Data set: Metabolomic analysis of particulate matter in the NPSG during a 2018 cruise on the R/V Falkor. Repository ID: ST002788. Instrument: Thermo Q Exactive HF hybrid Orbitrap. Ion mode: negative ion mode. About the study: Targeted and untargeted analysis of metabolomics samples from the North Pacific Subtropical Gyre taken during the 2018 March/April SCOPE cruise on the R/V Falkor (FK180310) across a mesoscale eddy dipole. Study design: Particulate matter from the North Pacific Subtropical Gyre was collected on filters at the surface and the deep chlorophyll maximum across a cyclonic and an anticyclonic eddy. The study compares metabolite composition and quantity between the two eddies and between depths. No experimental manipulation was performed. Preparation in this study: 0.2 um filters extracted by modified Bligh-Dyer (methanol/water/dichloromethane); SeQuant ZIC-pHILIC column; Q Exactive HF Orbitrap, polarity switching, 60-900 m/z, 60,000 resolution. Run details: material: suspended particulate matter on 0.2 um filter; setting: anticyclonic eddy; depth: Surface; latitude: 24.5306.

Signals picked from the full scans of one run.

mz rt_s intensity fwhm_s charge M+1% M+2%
130.995 557 2.2e5 4 - - -
208.934 557 2.1e5 7 - - -
695.334 557 2.1e5 14 1 24 45
328.485 557 2.1e5 20 - - -
498.325 557 1.8e5 10 - - -
91.966 557 1.4e5 20 - - -
659.999 557 1.3e5 7 - - -
498.991 557 1.2e5 14 - - -
497.660 557 1.2e5 11 - - -
327.486 557 1.1e5 23 - - -
659.332 557 1.1e5 12 - - -
692.672 557 1.0e5 6 1 29 -
658.667 557 1.0e5 10 - - -
127.942 557 9.7e4 21 - - -
89.969 557 7.8e5 22 - - -
78.918 557 5.6e5 6 - - -
148.863 557 4.5e5 21 - - -
836.010 557 2.5e5 18 1 73 106
694.668 557 2.4e5 12 - - -
301.983 557 2.1e5 26 - - -
108.919 557 2.1e5 25 - - -
355.985 557 1.9e5 20 - - -
354.986 557 1.7e5 22 - - -
464.987 557 1.5e5 22 - - -
783.007 557 1.2e5 12 - - -
489.491 557 1.0e5 24 - - -
490.490 557 9.8e4 16 - - -
358.981 557 9.8e4 17 - - -
783.672 557 9.3e4 17 - - -
657.335 557 8.7e4 6 - - -
159.905 558 2.2e5 27 - - -
357.982 558 1.3e5 15 - - -
299.986 558 1.1e5 19 - - -
382.486 558 9.0e4 18 - - -
330.482 559 2.5e5 18 - - -
837.341 559 2.2e5 16 - - -
694.002 559 1.9e5 17 1 26 -
693.336 559 1.8e5 11 - - -
303.980 559 1.7e5 24 - - -
409.986 559 1.6e5 14 1 37 -
460.993 559 1.2e5 19 - - -
199.970 559 1.2e5 24 - - -
461.991 559 1.1e5 18 3 60 -
597.495 559 9.5e4 17 - - -
802.006 559 9.1e4 13 - - -
193.979 560 7.4e5 24 - - -
329.483 560 2.5e5 24 - - -
462.990 560 2.1e5 20 - - -
838.673 560 2.1e5 16 - - -
356.983 560 2.0e5 19 - - -
836.675 560 1.7e5 18 - - -
623.996 560 1.5e5 18 - - -
250.976 560 1.5e5 24 - - -
696.665 560 1.4e5 11 - - -
517.990 560 1.3e5 17 1 31 -
515.993 560 1.2e5 17 - - -
246.982 560 1.2e5 28 - - -
835.345 560 1.1e5 13 1 35 -
407.989 560 9.7e4 19 - - -
641.666 560 9.1e4 13 - - -
516.992 560 8.7e4 15 - - -
677.665 560 8.6e4 4 - - -
784.006 561 1.1e5 9 - - -
596.497 561 8.6e4 22 - - -
160.841 562 4.5e5 5 - - -
785.003 563 1.2e5 8 1 44 -
63.991 563 1.0e5 36 - - -
660.664 563 9.8e4 10 - - -
144.869 573 7.4e5 6 - - -
117.018 573 1.6e5 21 - - -
158.908 574 1.0e5 27 - - -
90.009 574 9.8e4 5 - - -
93.959 574 9.7e4 6 - - -
96.921 575 5.0e5 13 - - -
186.850 575 9.7e4 9 - - -
208.934 576 1.4e5 10 - - -
60.869 576 9.9e4 7 - - -
188.847 577 1.3e5 8 - - -
126.903 578 5.0e5 15 - - -
198.954 578 2.5e5 15 - - -
168.884 578 1.4e5 8 - - -
116.917 578 1.3e5 11 - - -
314.906 578 8.6e4 8 - - -
188.879 579 7.0e5 8 - - -
186.882 579 5.4e5 8 - - -
190.877 579 3.6e5 8 1 17 24
320.732 579 3.4e5 4 - - -
214.859 579 3.3e5 7 - - -
282.771 579 2.9e5 5 - - -
284.768 579 2.8e5 5 - - -
60.983 579 2.5e5 8 - - -
212.862 579 2.3e5 9 - - -
318.735 579 2.2e5 4 - - -
312.909 579 2.0e5 6 - - -
172.910 579 1.8e5 8 - - -
322.729 579 1.7e5 4 - - -
189.880 579 1.7e5 8 - - -
187.883 579 1.7e5 6 - - -
286.765 579 1.6e5 5 - - -
170.881 579 1.6e5 9 - - -
216.856 579 1.5e5 7 - - -
156.911 579 1.5e5 28 - - -
280.774 579 1.2e5 5 - - -
171.914 579 1.2e5 10 - - -
252.942 579 1.1e5 7 - - -
215.860 579 1.0e5 6 - - -
206.846 580 7.7e5 8 1 23 65
168.916 580 6.6e5 8 1 21 84
204.848 580 5.5e5 7 1 22 -
210.840 580 1.5e5 8 - - -
152.915 580 8.9e4 7 - - -
110.933 580 1.1e5 11 - - -
226.907 580 9.4e4 5 - - -
60.869 581 2.6e5 6 - - -
108.936 581 2.3e5 12 - - -
133.051 581 1.8e5 4 - - -
150.918 581 1.2e5 6 - - -
133.040 581 1.0e5 11 - - -
150.950 582 7.2e5 19 - - -
134.864 582 5.4e5 14 - - -
74.961 582 4.3e5 23 - - -
152.947 582 3.9e5 16 - - -
134.894 582 2.6e5 10 - - -
169.833 582 2.2e5 7 - - -
96.953 582 1.6e5 8 - - -
167.836 582 1.5e5 6 - - -
97.972 582 1.2e5 30 - - -
197.808 582 8.6e4 8 - - -
136.862 583 3.1e5 10 - - -
170.833 583 2.0e5 10 - - -
151.950 583 1.9e5 17 - - -
171.831 583 1.3e5 5 - - -
172.830 583 1.1e5 9 - - -
208.941 583 1.1e5 21 - - -
166.927 583 9.7e4 15 - - -
168.836 583 9.4e4 12 - - -
60.870 584 3.1e5 5 - - -
60.957 584 1.3e5 14 - - -
61.001 585 6.6e5 10 - - -
60.983 585 6.0e5 7 - - -
120.056 585 3.6e5 6 - - -
136.051 585 3.5e5 5 - - -
163.062 585 3.5e5 6 - - -
131.035 585 2.8e5 7 - - -
122.035 585 2.7e5 8 - - -
107.024 585 1.9e5 7 - - -
155.058 585 1.6e5 23 - - -
186.078 585 1.6e5 10 - - -
138.066 585 1.5e5 6 - - -
162.067 585 1.4e5 6 - - -
172.062 585 1.3e5 9 - - -
160.051 585 1.3e5 10 - - -
198.078 585 1.2e5 12 - - -
116.024 585 1.2e5 8 - - -
146.071 585 1.1e5 11 - - -
114.019 585 1.0e5 10 - - -
137.035 585 1.0e5 7 - - -
192.940 585 8.8e4 13 - - -
132.951 586 1.7e5 26 - - -
217.072 586 1.1e5 39 - - -
190.942 587 1.5e5 37 - - -
60.974 587 1.2e5 13 - - -
135.982 587 1.1e5 25 - - -
76.958 588 1.6e5 21 - - -
116.928 588 9.2e4 11 - - -
247.083 588 9.2e4 14 - - -
61.009 588 8.9e4 22 - - -
61.115 589 3.8e5 11 - - -
92.024 589 3.6e5 10 - - -
61.027 589 1.8e5 18 - - -
111.019 589 9.2e4 9 - - -
123.901 590 4.1e5 19 - - -
227.333 590 9.4e4 6 - - -
133.984 591 5.0e5 11 - - -
128.032 591 4.6e5 15 - - -
219.087 591 2.1e5 38 - - -
60.957 591 1.8e5 18 - - -
60.979 591 1.0e5 14 - - -
144.975 591 8.5e4 23 - - -
154.944 591 1.2e5 13 - - -
249.098 592 9.1e4 13 - - -
61.010 594 1.2e5 27 - - -
103.039 594 9.4e4 15 - - -
60.983 595 7.9e5 10 - - -
128.034 595 1.2e5 37 - - -
245.103 595 1.0e5 20 - - -
61.027 596 2.0e5 14 - - -
231.087 596 1.7e5 42 - - -
201.113 596 9.4e4 28 - - -
168.004 596 9.4e4 12 - - -
227.338 597 1.5e5 24 - - -
60.974 597 1.3e5 27 - - -
198.924 597 1.0e5 29 - - -
136.051 598 4.9e5 6 - - -
66.009 598 4.2e5 9 - - -
175.061 598 3.6e5 67 - - -
93.008 598 2.1e5 5 - - -
174.974 598 1.5e5 47 - - -
108.019 598 1.4e5 12 - - -
243.124 598 1.3e5 9 - - -
273.135 598 1.1e5 23 - - -
61.017 599 4.9e5 8 - - -
82.029 599 4.1e5 10 - - -
92.024 600 7.8e5 7 - - -
65.013 600 5.8e5 6 - - -
148.051 600 5.6e5 7 - - -
68.013 600 5.4e5 8 - - -
134.035 600 5.1e5 11 - - -
61.115 600 5.0e5 11 - - -
163.062 600 4.6e5 7 - - -
121.051 600 4.5e5 15 - - -
107.024 600 4.4e5 5 - - -
122.035 600 4.3e5 6 - - -
123.055 600 4.2e5 4 - - -
65.997 600 4.0e5 7 - - -
133.051 600 3.9e5 9 - - -
150.066 600 3.7e5 7 - - -
82.040 600 3.6e5 7 - - -
95.024 600 3.4e5 7 - - -
107.043 600 3.4e5 7 - - -
124.051 600 2.8e5 6 - - -
186.078 600 2.3e5 6 - - -
149.046 600 2.2e5 6 - - -
111.055 600 2.2e5 12 - - -
111.019 600 2.1e5 6 - - -
173.082 600 1.8e5 33 - - -
147.067 600 1.8e5 8 - - -
121.040 600 1.8e5 6 - - -
138.066 600 1.8e5 7 - - -
125.035 600 1.8e5 9 - - -
94.913 600 1.7e5 48 - - -
137.035 600 1.5e5 30 - - -
97.040 600 1.5e5 5 - - -
152.046 600 1.4e5 10 - - -
127.050 600 1.3e5 13 - - -
144.056 600 1.2e5 26 - - -
114.019 600 1.2e5 13 - - -
134.071 600 1.2e5 8 - - -
146.072 600 9.1e4 7 - - -
389.126 601 4.0e5 13 - - -
84.008 601 1.5e5 33 - - -
113.060 601 1.1e5 23 - - -
237.124 601 1.0e5 11 - - -
247.082 601 1.0e5 11 - - -
263.114 601 8.7e4 25 - - -
60.967 602 7.5e5 12 - - -
61.017 602 3.5e5 17 - - -
377.086 602 1.5e5 15 - - -
375.119 602 1.4e5 14 - - -
187.097 602 1.2e5 32 - - -
60.983 603 6.5e5 8 - - -
341.109 603 5.3e5 15 - - -
375.132 603 1.8e5 10 - - -
60.983 603 7.8e5 18 - - -
352.146 603 2.2e5 14 - - -
60.974 604 1.6e5 7 - - -
391.123 604 1.3e5 12 - - -
129.091 605 1.6e5 74 - - -
83.049 605 1.2e5 47 - - -
346.872 607 3.5e5 45 - - -
130.040 607 2.9e5 19 - - -
90.009 607 1.9e5 6 - - -
141.965 607 1.5e5 31 - - -
171.138 607 1.2e5 43 - - -
68.013 608 5.5e5 20 - - -
136.051 608 5.4e5 10 - - -
82.040 608 3.7e5 8 - - -
115.075 608 3.5e5 46 - - -
157.051 608 3.3e5 22 - - -
129.055 608 3.1e5 112 - - -
124.051 608 2.4e5 17 - - -
97.040 608 2.1e5 7 - - -
189.077 608 2.1e5 43 - - -
75.008 608 1.9e5 58 - - -
160.051 608 1.7e5 24 - - -
172.062 608 1.6e5 5 - - -
201.077 608 1.5e5 44 - - -
216.089 608 1.4e5 20 - - -
190.073 608 1.2e5 7 - - -
171.102 608 1.0e5 38 - - -
348.870 609 3.0e5 34 - - -
101.023 609 1.6e5 87 - - -
227.335 609 1.4e5 16 - - -
61.008 609 1.3e5 25 - - -
201.113 609 1.1e5 7 - - -
64.000 609 9.6e4 8 - - -
127.039 610 2.2e5 75 - - -
61.027 610 1.7e5 15 - - -
89.023 610 1.4e5 75 - - -
101.034 610 1.0e5 42 - - -
187.061 611 2.2e5 35 - - -
217.108 611 1.2e5 30 - - -
155.071 611 1.1e5 27 - - -
213.089 611 8.7e4 11 - - -
101.060 612 2.0e5 86 - - -
206.075 612 1.5e5 34 - - -
263.114 612 9.5e4 8 - - -
92.024 612 4.2e5 16 - - -
123.901 612 4.2e5 131 - - -
121.028 612 3.0e5 29 - - -
150.066 612 2.4e5 18 - - -
161.081 612 2.3e5 37 - - -
125.035 612 1.4e5 19 - - -
243.124 612 1.4e5 25 - - -
96.911 612 1.3e5 25 - - -
118.040 613 3.4e5 14 - - -
202.073 613 1.3e5 22 - - -
165.019 614 5.8e5 43 - - -
259.119 614 1.7e5 51 - - -
157.015 614 1.0e5 20 - - -
333.156 614 1.0e5 23 - - -
159.066 615 4.2e5 48 - - -
105.045 615 3.8e5 17 - - -
162.066 615 2.3e5 15 - - -
111.019 615 1.6e5 6 - - -
96.008 615 1.0e5 8 - - -
96.953 615 8.8e4 10 - - -
85.028 616 2.7e5 70 - - -
115.003 617 5.3e5 19 - - -
99.044 617 2.4e5 27 - - -
135.970 617 2.3e5 56 - - -
215.092 617 1.7e5 41 - - -
82.029 618 3.5e5 22 - - -
71.013 618 1.5e5 46 - - -
131.035 619 4.1e5 18 - - -
255.233 619 3.9e5 191 - - -
233.103 619 1.3e5 49 - - -
119.024 619 1.2e5 30 - - -
135.055 619 1.0e5 19 - - -
143.070 620 2.5e5 46 - - -
60.973 620 1.2e5 13 - - -
166.054 621 1.9e5 98 - - -
171.067 622 3.1e5 8 - - -
216.089 622 1.1e5 6 - - -
122.035 622 3.8e5 5 - - -
110.035 622 2.8e5 15 - - -
164.046 622 9.3e4 13 - - -
61.017 623 3.4e5 9 - - -
61.003 623 1.6e5 15 - - -
61.009 623 1.3e5 35 - - -
198.078 625 1.4e5 36 - - -
107.037 625 1.0e5 9 - - -
184.062 625 1.0e5 19 - - -
129.018 626 6.1e5 78 - - -
97.065 626 1.3e5 44 - - -
173.977 626 1.2e5 20 - - -
231.087 626 1.2e5 64 - - -
76.969 627 6.2e5 166 - - -
61.027 627 2.6e5 24 - - -
277.130 627 2.1e5 106 - - -
74.024 627 2.1e5 23 - - -
174.889 627 1.6e5 12 - - -
190.073 627 1.3e5 8 - - -
227.340 627 1.2e5 5 - - -
196.025 629 1.7e5 28 - - -
60.974 629 1.4e5 47 - - -
116.927 629 9.6e4 25 - - -
60.869 630 4.7e5 10 - - -
60.967 632 7.1e5 7 - - -
61.017 632 3.5e5 11 - - -
95.979 633 2.9e5 105 - - -
134.960 633 2.8e5 91 - - -
125.899 633 2.2e5 23 - - -
60.870 634 4.2e5 22 - - -
60.979 634 1.5e5 35 - - -
99.019 634 1.3e5 9 - - -
108.019 634 1.3e5 8 - - -
136.076 634 8.7e4 5 - - -
61.027 636 2.1e5 9 - - -
61.001 637 4.9e5 6 - - -
74.961 638 7.8e5 5 - - -
80.916 638 7.3e5 17 - - -
180.957 638 4.9e5 4 - - -
80.011 638 3.9e5 58 - - -
122.966 638 3.7e5 5 - - -
351.041 638 3.3e5 17 - - -
156.942 638 2.8e5 5 - - -
142.962 638 2.2e5 10 - - -
172.957 638 2.2e5 33 - - -
273.135 638 1.2e5 16 - - -
103.039 638 1.1e5 34 - - -
144.974 638 1.0e5 13 - - -
113.060 638 1.0e5 7 - - -
103.998 638 9.9e4 12 - - -
105.959 641 2.2e5 87 - - -
134.981 642 7.0e5 190 - - -
61.027 642 2.0e5 5 - - -
101.034 642 1.3e5 36 - - -
221.067 642 1.1e5 65 - - -
243.124 642 1.0e5 28 - - -
125.899 644 1.9e5 13 - - -
173.977 646 9.7e4 31 - - -
60.869 647 5.0e5 5 - - -
92.024 647 4.3e5 5 - - -
148.051 647 3.9e5 5 - - -
136.051 647 3.1e5 5 - - -
95.024 647 2.3e5 10 - - -
238.949 647 1.7e5 17 - - -
217.108 647 9.2e4 9 - - -
185.082 648 1.3e5 99 - - -
